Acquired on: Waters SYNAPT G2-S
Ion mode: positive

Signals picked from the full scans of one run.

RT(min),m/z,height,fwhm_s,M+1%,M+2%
3.60,225.105,6.5e2,5,-,-
3.61,153.091,1.3e3,5,-,-
3.61,272.149,1.1e3,4,-,-
3.61,369.116,1.0e3,4,-,-
3.61,294.131,9.6e2,5,-,-
3.61,151.112,8.9e2,5,-,-
3.61,296.107,4.8e2,4,-,-
3.61,264.127,4.7e2,10,-,-
3.61,223.095,4.5e2,5,-,-
3.63,209.117,1.8e3,5,-,-
3.63,179.107,1.7e3,5,-,-
3.63,254.140,1.4e3,5,-,-
3.63,344.197,1.1e3,4,-,-
3.63,308.147,7.6e2,5,-,-
3.63,268.154,6.4e2,4,-,-
3.63,207.066,4.2e2,4,-,-
3.63,356.138,3.9e2,5,-,-
3.65,341.218,8.3e2,4,-,-
3.65,461.107,6.1e2,5,-,-
3.65,165.055,4.9e2,6,-,-
3.68,372.238,2.2e3,5,-,-
3.68,387.198,7.7e2,5,-,-
3.68,163.075,4.1e2,10,-,-
3.68,190.945,4.1e2,29,-,-
3.70,145.031,1.3e3,32,17,-
3.70,513.139,9.3e2,4,-,-
3.70,285.124,4.5e2,4,-,-
3.72,295.187,6.1e2,8,-,-
3.72,207.102,5.0e2,10,-,-
3.72,221.153,4.6e2,9,-,-
3.72,171.150,4.6e2,16,-,-
3.73,281.150,6.4e3,4,14,-
3.73,249.147,3.5e3,5,-,-
3.73,239.139,2.2e3,4,-,-
3.73,134.097,1.7e3,4,-,-
3.73,221.129,1.2e3,4,-,-
3.73,254.159,1.2e3,5,-,-
3.73,148.113,1.2e3,4,-,-
3.73,176.107,9.8e2,7,-,-
3.73,263.139,7.7e2,3,-,-
3.73,197.128,5.3e2,4,-,-
3.73,406.185,4.7e2,4,-,-
3.75,135.117,6.9e3,5,-,-
3.75,149.133,6.6e3,5,-,-
3.75,153.128,6.3e3,5,-,-
3.75,206.154,5.6e3,5,-,-
3.75,293.136,5.2e3,5,-,-
3.75,195.138,4.4e3,5,17,-
3.75,308.118,3.8e3,5,-,-
3.75,118.050,3.3e3,5,-,-
3.75,323.184,2.8e3,4,-,-
3.75,133.102,2.8e3,5,-,-
3.75,276.179,2.6e3,5,-,-
3.75,322.123,2.1e3,5,22,-
3.75,294.129,2.0e3,6,26,-
3.75,267.120,1.9e3,6,-,-
3.75,159.117,1.8e3,5,-,-
3.75,368.149,1.5e3,5,-,-
3.75,354.161,1.4e3,5,-,-
3.75,151.112,1.4e3,7,-,-
3.75,297.167,1.3e3,5,-,-
3.75,195.100,1.2e3,7,-,-
3.75,372.172,1.2e3,5,-,-
3.75,107.086,1.0e3,6,-,-
3.75,336.150,9.1e2,5,-,-
3.75,131.086,7.3e2,5,-,-
3.75,384.119,6.2e2,6,-,-
3.75,305.136,5.6e2,7,-,-
3.75,189.129,5.5e2,7,-,-
3.75,237.110,5.1e2,6,-,-
3.75,250.139,4.9e2,7,-,-
3.75,309.131,4.8e2,7,-,-
3.75,118.066,4.6e2,6,-,-
3.75,117.070,4.6e2,6,-,-
3.75,211.145,4.2e2,6,-,-
3.75,181.087,4.1e2,5,-,-
3.75,321.168,4.1e2,7,-,-
3.75,305.070,3.8e2,5,-,-
3.77,299.055,7.5e3,5,19,-
3.77,399.206,3.4e3,5,-,-
3.77,466.171,2.3e3,5,-,-
3.77,210.111,2.2e3,5,-,-
3.77,273.112,2.0e3,5,-,-
3.77,226.076,1.7e3,5,-,-
3.77,224.164,1.6e3,5,-,-
3.77,235.133,1.6e3,5,-,-
3.77,314.135,1.5e3,5,-,-
3.77,272.119,1.5e3,5,-,-
3.77,214.102,1.4e3,5,-,-
3.77,278.134,1.2e3,6,-,-
3.77,471.125,1.1e3,5,-,-
3.77,188.129,9.7e2,5,-,-
3.77,232.092,6.6e2,5,-,-
3.77,271.123,6.4e2,5,-,-
3.77,290.131,6.2e2,5,-,-
3.77,335.151,5.1e2,14,-,-
3.77,137.060,4.3e2,7,-,-
3.77,276.122,4.0e2,6,-,-
3.80,209.118,2.6e3,4,-,-
3.80,186.107,1.1e3,5,18,-
3.80,311.144,1.1e3,4,-,-
3.80,291.121,1.0e3,9,-,-
3.80,258.091,1.0e3,5,-,-
3.80,286.107,9.1e2,7,-,-
3.80,209.154,8.7e2,7,-,-
3.80,191.144,8.2e2,10,-,-
3.80,374.253,7.0e2,7,-,-
3.80,407.167,6.3e2,7,-,-
3.82,507.113,4.1e3,5,29,-
3.82,331.081,1.4e3,4,-,-
3.83,253.155,1.8e3,3,-,-
3.83,125.986,5.5e2,12,-,-
3.83,238.144,4.4e2,9,-,-
3.85,357.088,1.3e3,7,-,-
3.85,156.065,6.9e2,6,-,-
3.85,458.172,4.9e2,6,-,-
3.85,443.094,4.5e2,5,-,-
3.87,121.065,2.0e3,5,-,-
3.87,291.157,1.5e3,4,-,-
3.87,251.163,1.4e3,5,-,-
3.87,249.074,1.0e3,4,-,-
3.87,233.154,8.8e2,5,-,-
3.87,201.129,4.9e2,5,-,-
3.88,203.110,3.7e3,4,-,-
3.88,265.144,2.9e3,4,-,-
3.88,247.133,2.8e3,4,29,-
3.88,125.096,2.2e3,4,-,-
3.88,167.071,2.0e3,4,-,-
3.88,219.138,1.4e3,4,-,-
3.88,477.102,1.2e3,4,-,-
3.88,335.106,9.9e2,4,-,-
3.88,220.138,8.8e2,4,-,-
3.88,143.107,6.0e2,4,-,-
3.88,311.082,5.5e2,6,-,-
3.88,229.123,5.2e2,5,-,-
3.88,326.200,4.9e2,5,-,-
3.88,287.125,4.3e2,4,-,-
3.90,293.136,8.9e2,3,-,-
3.90,167.107,4.0e2,7,-,-
3.92,266.139,2.0e3,4,16,-
3.92,263.128,1.8e3,3,-,-
3.92,217.123,7.6e2,5,-,-
3.92,139.076,5.0e2,6,-,-
3.92,538.230,4.9e2,6,-,-
3.92,191.107,4.7e2,16,-,-
3.93,516.248,1.7e3,8,26,-
3.93,149.097,5.9e2,7,-,-
3.93,177.164,4.6e2,6,-,-
3.93,411.199,4.4e2,7,-,-
3.95,121.019,6.3e2,50,-,-
3.95,416.263,4.4e2,4,-,-
3.97,395.163,1.2e3,4,-,-
3.97,273.075,6.1e2,14,-,-
3.97,398.254,4.0e2,5,-,-
3.97,461.107,3.8e2,4,-,-
3.99,137.060,6.7e2,5,-,-
3.99,485.118,5.7e2,4,-,-
3.99,344.243,4.2e2,6,-,-
4.00,249.147,1.0e3,7,-,-
4.00,288.069,6.9e2,4,-,-
4.00,371.168,5.4e2,6,-,-
4.02,272.059,1.5e3,4,-,-
4.02,512.156,8.1e2,5,-,-
4.02,328.122,5.8e2,6,-,-
4.04,164.107,3.9e3,6,13,-
4.04,347.233,5.2e2,5,-,-
4.04,190.944,4.5e2,10,-,-
4.07,325.176,6.2e3,5,20,-
4.07,135.117,4.9e3,5,11,-
4.07,413.155,3.2e3,5,-,-
4.07,295.188,2.6e3,8,-,-
4.07,399.159,2.4e3,5,14,-
4.07,307.165,2.3e3,5,-,-
4.07,381.148,2.2e3,5,-,-
4.07,177.128,2.1e3,6,-,-
4.07,264.121,1.8e3,4,-,-
4.07,459.153,1.6e3,5,-,-
4.07,347.157,1.2e3,4,-,-
4.07,149.133,1.1e3,5,-,-
4.07,107.086,9.9e2,6,-,-
4.07,166.086,6.2e2,6,-,-
4.07,295.150,5.4e2,5,-,-
4.07,105.070,5.0e2,7,-,-
4.07,125.059,4.8e2,4,-,-
4.07,118.065,4.7e2,5,-,-
4.07,235.132,4.3e2,6,-,-
4.07,159.117,4.0e2,7,-,-
4.08,392.228,4.0e3,5,-,-
4.08,265.143,1.9e3,7,-,-
4.08,463.087,1.8e3,5,-,-
4.08,459.192,1.4e3,7,-,-
4.08,381.209,1.2e3,5,-,-
4.08,133.102,8.0e2,6,-,-
4.08,249.112,7.8e2,8,-,-
4.08,224.128,7.1e2,6,-,-
4.08,247.134,7.0e2,8,-,-
4.08,309.168,5.7e2,7,-,-
4.08,287.054,4.9e2,8,-,-
4.08,223.169,4.6e2,5,-,-
4.08,213.147,4.5e2,5,-,-
4.10,349.126,2.7e3,4,-,-
4.10,165.055,1.4e3,6,-,-
4.10,444.222,1.3e3,4,-,-
4.10,165.091,1.1e3,4,-,-
4.10,207.065,1.0e3,5,-,-
4.10,449.178,1.0e3,4,-,-
4.10,258.170,7.2e2,4,-,-
4.10,149.098,7.1e2,8,-,-
4.10,239.059,6.3e2,4,-,-
4.10,285.102,6.3e2,7,-,-
4.10,267.122,6.0e2,9,-,-
4.10,426.175,5.3e2,5,-,-
4.10,151.076,4.8e2,7,-,-
4.10,299.090,4.3e2,4,-,-
4.12,347.113,1.5e3,5,-,-
4.12,137.096,6.9e2,4,-,-
4.12,271.075,5.2e2,5,-,-
4.12,363.078,5.0e2,4,-,-
4.12,266.140,4.3e2,5,-,-
4.12,206.117,4.3e2,8,-,-
4.14,459.092,1.3e3,5,-,-
4.14,270.171,7.4e2,4,-,-
4.14,252.160,7.1e2,5,-,-
4.14,131.088,6.3e2,6,-,-
4.15,261.114,1.6e3,5,-,-
4.15,309.086,1.3e3,5,-,-
4.15,485.119,1.1e3,5,-,-
4.15,283.059,6.2e2,6,-,-
4.17,177.164,1.1e3,5,-,-
4.17,411.199,8.2e2,4,-,-
4.17,409.183,4.0e2,5,-,-
4.19,231.076,5.6e3,4,12,21
4.19,196.145,2.0e3,5,-,-
4.19,229.123,1.9e3,4,-,-
4.19,308.146,1.3e3,4,-,-
4.19,265.141,1.0e3,4,-,-
4.19,326.154,6.1e2,5,-,-
4.19,375.971,5.2e2,15,-,-
4.19,365.027,3.9e2,17,-,-
4.20,323.058,7.5e3,15,17,6
4.20,240.159,9.3e2,7,-,-
4.20,213.022,6.4e2,11,-,-
4.20,341.245,5.7e2,5,-,-
4.20,280.151,5.3e2,4,-,-
4.20,185.072,5.2e2,4,-,-
4.20,249.149,4.3e2,14,-,-
4.22,339.053,1.8e3,15,-,-
4.22,268.154,1.1e3,6,-,-
4.22,290.137,4.1e2,6,-,-
4.22,405.134,3.9e2,10,-,-
4.24,361.005,3.5e3,22,-,-
4.24,251.162,2.2e3,7,-,-
4.24,158.003,1.5e3,122,-,-
4.24,393.022,1.4e3,15,-,-
4.24,367.022,1.1e3,22,-,-
4.24,151.112,6.6e2,4,-,-
4.24,220.169,6.1e2,4,-,-
4.24,250.143,5.3e2,8,-,-
4.24,382.996,5.2e2,17,-,-
4.24,281.095,5.0e2,6,-,-
4.24,222.961,4.4e2,5,-,-
4.26,376.976,6.0e2,11,-,-
4.27,421.038,1.3e3,22,37,12
4.29,243.102,3.3e3,23,-,-
4.29,285.102,4.3e2,6,-,-
4.31,123.044,3.2e3,20,-,-
4.31,240.102,1.3e3,5,-,-
4.31,309.160,1.2e3,5,19,-
4.31,173.133,1.1e3,7,-,-
4.31,485.191,1.1e3,5,-,-
4.31,423.136,9.4e2,11,-,-
4.31,133.101,7.1e2,9,-,-
4.34,407.167,4.1e3,5,27,-
4.34,191.143,3.6e3,6,16,-
4.34,209.154,1.4e3,5,-,-
4.34,367.175,1.0e3,6,17,-
4.34,362.008,9.7e2,18,-,-
4.34,301.071,9.6e2,7,-,-
4.34,423.140,9.3e2,6,-,-
4.34,313.065,8.3e2,19,-,-
4.34,385.182,7.3e2,5,-,-
4.34,109.065,6.5e2,8,-,-
4.34,407.048,6.3e2,22,-,-
4.34,416.996,4.7e2,22,45,-
4.34,231.137,4.5e2,6,-,-
4.35,372.238,2.6e3,9,22,-
4.35,265.083,1.0e3,18,18,-
4.35,135.081,6.7e2,5,-,-
4.35,360.147,6.5e2,7,-,-
4.37,237.147,1.9e3,7,18,-
4.37,207.100,6.2e2,8,-,-
4.37,181.123,5.0e2,5,-,-
4.37,167.107,5.0e2,6,-,-
4.37,415.194,4.8e2,4,-,-
4.37,308.147,4.8e2,8,-,-
4.37,221.173,4.0e2,4,-,-
4.37,163.112,3.9e2,8,-,-
4.39,133.065,1.1e3,18,-,-
4.39,244.104,6.8e2,23,-,-
4.39,436.003,4.5e2,23,-,-
4.40,170.060,1.3e3,5,-,-
4.40,268.154,1.0e3,7,-,-
4.40,299.127,7.3e2,6,-,-
4.40,281.118,6.4e2,8,-,-
4.40,149.060,6.3e2,7,-,-
4.40,147.117,4.8e2,9,-,-
4.42,271.060,5.4e3,30,-,-
4.42,275.091,2.5e3,5,22,-
4.42,379.136,1.6e3,4,-,-
4.42,473.104,4.5e2,5,-,-
4.42,163.075,4.0e2,6,-,-
4.44,107.049,9.4e2,23,-,-
4.44,451.123,9.4e2,4,-,-
4.44,475.085,7.7e2,5,-,-
4.44,151.112,6.7e2,8,-,-
4.44,321.037,4.0e2,4,-,-
4.46,259.097,8.7e2,5,-,-
4.46,497.069,8.0e2,5,-,-
4.47,293.042,6.0e2,27,-,-
4.51,458.203,1.0e3,4,-,-
4.51,463.156,5.6e2,5,-,-
4.51,165.091,4.4e2,14,-,-
4.51,299.090,3.9e2,8,-,-
4.52,412.143,5.7e3,6,26,9
4.52,325.212,2.7e3,5,20,-
4.52,277.047,2.0e3,5,-,-
4.52,364.139,1.8e3,6,-,-
4.52,239.059,1.2e3,5,-,-
4.52,272.063,1.1e3,31,23,-
4.52,265.142,9.9e2,9,16,-
4.52,236.111,9.9e2,5,-,-
4.52,285.102,9.0e2,5,-,-
4.52,396.111,7.6e2,5,-,-
4.52,188.107,6.5e2,5,-,-
4.52,173.083,4.9e2,5,-,-
4.52,247.133,4.5e2,8,-,-
4.52,223.094,4.2e2,5,-,-
4.52,261.073,4.0e2,5,-,-
4.54,390.121,1.1e3,5,-,-
4.54,344.152,5.8e2,22,-,-
4.54,197.061,5.5e2,4,-,-
4.54,267.157,4.3e2,6,-,-
4.54,395.076,4.2e2,4,-,-
4.56,257.081,4.0e3,5,11,-
4.56,359.035,4.2e2,14,-,-
4.58,353.066,2.0e3,6,-,-
4.58,331.077,4.1e2,6,-,-
4.60,351.017,3.3e3,31,18,-
4.60,429.991,5.1e2,29,38,-
4.60,265.086,4.7e2,9,-,-
4.62,372.238,8.9e2,5,-,-
4.62,232.989,4.0e2,9,-,-
4.64,406.185,2.0e3,4,26,-
4.64,226.144,1.7e3,4,-,-
4.64,145.030,1.6e3,95,-,-
4.64,266.137,8.2e2,6,-,-
4.64,163.041,6.8e2,44,-,-
4.66,190.946,5.1e2,12,-,-
4.67,150.092,8.2e2,5,-,-
4.67,461.108,6.6e2,7,-,-
4.67,149.014,5.9e2,48,-,-
4.67,582.002,5.0e2,9,-,-
4.69,285.076,1.7e3,5,-,-
4.69,253.178,9.2e2,5,-,-
4.69,447.093,7.5e2,5,-,-
4.69,232.180,7.0e2,5,-,-
4.69,276.170,5.1e2,4,-,-
4.71,467.094,8.3e2,5,-,-
4.71,106.992,8.0e2,44,-,-
4.72,269.081,6.4e3,5,20,-
4.72,233.152,4.0e2,6,-,-
4.72,345.189,3.8e2,8,-,-
4.74,200.128,3.7e3,5,11,-
4.74,193.159,8.6e2,4,-,-
4.74,409.183,7.6e2,7,-,-
4.74,284.119,7.0e2,5,-,-
4.74,175.149,6.9e2,4,-,-
4.74,238.075,5.9e2,10,-,-
4.74,165.127,4.8e2,7,-,-
4.74,222.111,4.7e2,9,-,-
4.74,298.107,3.9e2,8,-,-
4.76,103.009,1.8e3,81,-,-
4.76,192.048,1.3e3,5,-,-
4.76,399.163,1.3e3,4,-,-
4.76,201.149,9.5e2,6,-,-
4.76,141.959,7.4e2,118,-,-
4.76,388.179,4.6e2,14,-,-
4.78,180.986,5.9e2,39,-,-
4.79,144.035,8.5e2,32,-,-
4.81,253.155,3.7e3,6,14,-
4.81,239.059,1.4e3,4,-,-
4.81,271.076,1.1e3,4,-,-
4.81,285.103,7.7e2,6,-,-
4.81,345.133,5.0e2,4,-,-
4.81,285.114,4.8e2,6,-,-
4.81,225.071,4.7e2,3,-,-
4.81,223.095,4.4e2,9,-,-
4.81,301.073,4.2e2,11,-,-
4.81,245.076,4.2e2,4,-,-
4.81,148.111,3.9e2,7,-,-
